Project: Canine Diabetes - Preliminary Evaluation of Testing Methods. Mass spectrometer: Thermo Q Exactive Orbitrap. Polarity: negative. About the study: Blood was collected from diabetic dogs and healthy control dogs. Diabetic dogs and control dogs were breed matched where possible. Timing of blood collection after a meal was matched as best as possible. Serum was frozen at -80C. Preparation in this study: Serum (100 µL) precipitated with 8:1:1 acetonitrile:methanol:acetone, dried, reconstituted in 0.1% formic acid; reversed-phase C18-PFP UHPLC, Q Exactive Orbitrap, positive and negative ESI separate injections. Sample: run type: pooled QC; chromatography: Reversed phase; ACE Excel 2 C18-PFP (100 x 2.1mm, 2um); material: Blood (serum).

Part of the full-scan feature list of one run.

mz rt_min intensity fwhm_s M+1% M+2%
216.032 17.04 9.7e4 2 - -
220.051 17.04 9.2e4 2 - -
205.039 17.04 8.7e4 3 - -
186.031 17.04 7.8e4 2 - -
245.058 17.04 7.6e4 2 - -
222.066 17.04 7.1e4 2 - -
198.031 17.04 7.1e4 3 - -
217.039 17.04 7.0e4 2 - -
211.038 17.04 6.6e4 2 - -
234.079 17.04 6.0e4 2 - -
246.054 17.04 5.6e4 1 - -
200.047 17.04 4.8e4 1 - -
187.026 17.04 4.5e4 1 - -
172.052 17.05 2.5e5 2 - -
195.056 17.05 2.1e5 2 - -
195.067 17.05 1.9e5 2 - -
171.020 17.05 1.5e5 3 - -
180.020 17.05 1.3e5 2 - -
219.042 17.05 1.2e5 2 - -
109.017 17.05 1.2e5 2 - -
199.063 17.05 1.1e5 2 - -
185.035 17.05 1.0e5 4 - -
210.054 17.05 9.3e4 3 - -
193.942 17.05 9.1e4 2 - -
203.036 17.05 9.0e4 3 - -
194.023 17.05 8.8e4 2 - -
176.047 17.05 8.2e4 3 - -
187.038 17.05 8.1e4 2 - -
109.934 17.05 7.5e4 5 - -
208.027 17.05 7.5e4 2 - -
177.033 17.05 7.4e4 2 - -
223.062 17.05 7.2e4 2 - -
193.016 17.05 7.0e4 2 - -
217.027 17.05 6.5e4 2 - -
148.003 17.05 6.1e4 3 - -
203.024 17.05 5.7e4 2 - -
219.031 17.05 5.6e4 1 - -
201.042 17.05 5.4e4 2 - -
162.067 17.05 5.4e4 3 - -
221.070 17.05 5.2e4 2 - -
174.018 17.05 4.5e4 1 - -
192.045 17.05 1.6e5 3 - -
180.057 17.05 1.6e5 3 - -
178.041 17.05 1.5e5 3 - -
178.016 17.05 1.2e5 2 - -
110.025 17.05 1.1e5 2 - -
139.018 17.05 1.1e5 3 - -
222.078 17.05 9.0e4 2 - -
98.024 17.05 8.4e4 9 - -
231.042 17.05 8.0e4 2 - -
153.046 17.05 7.0e4 3 - -
188.046 17.05 7.0e4 3 - -
92.001 17.05 5.9e4 2 - -
188.034 17.05 5.7e4 3 - -
187.929 17.05 5.7e4 2 - -
209.034 17.05 5.1e4 2 - -
218.047 17.05 1.5e5 2 - -
148.945 17.05 1.4e5 3 - -
186.055 17.05 9.4e4 3 - -
133.005 17.05 8.6e4 4 - -
247.074 17.05 7.2e4 1 - -
212.937 17.05 7.0e4 3 - -
147.008 17.05 6.5e4 4 - -
149.953 17.05 6.5e4 2 - -
137.015 17.06 2.5e5 5 - -
171.934 17.06 2.3e5 3 - -
151.018 17.06 2.0e5 3 - -
79.006 17.06 1.3e5 3 - -
189.021 17.06 1.2e5 3 - -
107.941 17.06 1.1e5 3 - -
197.071 17.06 9.5e4 4 - -
204.044 17.06 7.2e4 3 - -
146.939 17.06 6.8e4 3 - -
149.940 17.06 6.2e4 5 - -
111.937 17.06 5.9e4 5 - -
109.942 17.06 1.5e5 5 - -
164.013 17.06 1.3e5 3 - -
122.012 17.06 1.1e5 7 - -
112.019 17.06 1.1e5 5 - -
174.055 17.06 9.6e4 5 - -
190.928 17.06 7.1e4 3 - -
122.965 17.06 6.1e4 4 - -
83.005 17.06 5.8e4 2 - -
150.010 17.06 5.4e4 2 - -
191.024 17.06 4.8e4 2 - -
99.926 17.06 4.6e4 2 - -
176.013 17.06 4.5e4 2 - -
100.006 17.06 9.4e4 4 - -
110.012 17.06 8.1e4 6 - -
162.010 17.06 7.8e4 3 - -
86.003 17.06 3.7e4 5 - -
84.009 17.07 2.0e5 16 - -
135.056 17.07 5.1e4 2 - -
82.971 17.07 1.2e5 5 - -
83.001 17.07 7.3e4 8 - -
125.031 17.07 5.7e4 5 - -
81.004 17.07 4.7e4 3 - -
126.937 17.08 7.1e4 3 - -
209.070 17.08 5.1e4 2 - -
110.000 17.08 3.9e4 1 - -
80.974 17.08 2.3e5 6 - -
124.944 17.08 1.3e5 5 - -
131.049 17.08 1.1e5 3 - -
135.937 17.08 4.7e4 4 - -
143.061 17.08 4.2e4 1 - -
140.047 17.08 4.2e4 1 - -
202.028 17.08 3.5e4 2 - -
82.029 17.09 1.0e5 9 - -
119.942 17.09 4.7e4 2 - -
112.015 17.09 1.3e5 6 - -
114.031 17.10 4.3e4 5 - -
87.020 17.10 2.2e5 5 - -
100.006 17.10 5.1e4 2 - -
162.982 17.10 3.5e4 11 - -
94.004 17.11 2.0e5 2 - -
125.015 17.11 4.7e4 5 - -
114.022 17.11 4.3e4 1 - -
147.960 17.11 3.5e4 3 - -
88.019 17.12 9.7e4 7 - -
98.003 17.12 3.4e4 4 - -
100.006 17.13 3.9e4 1 - -
74.003 17.13 9.7e4 10 - -
93.020 17.14 1.1e5 4 - -
115.051 17.14 7.5e4 10 - -
94.004 17.22 4.9e4 2 - -
93.020 17.22 4.9e4 2 - -
83.996 17.24 9.8e4 8 - -
93.020 17.28 3.7e4 4 - -
88.006 17.34 1.3e5 5 - -
93.020 17.36 3.8e4 5 - -
112.007 17.42 5.5e4 6 - -
88.006 17.42 2.2e5 5 - -
93.009 17.42 3.9e4 2 - -
88.006 17.47 1.7e5 2 - -
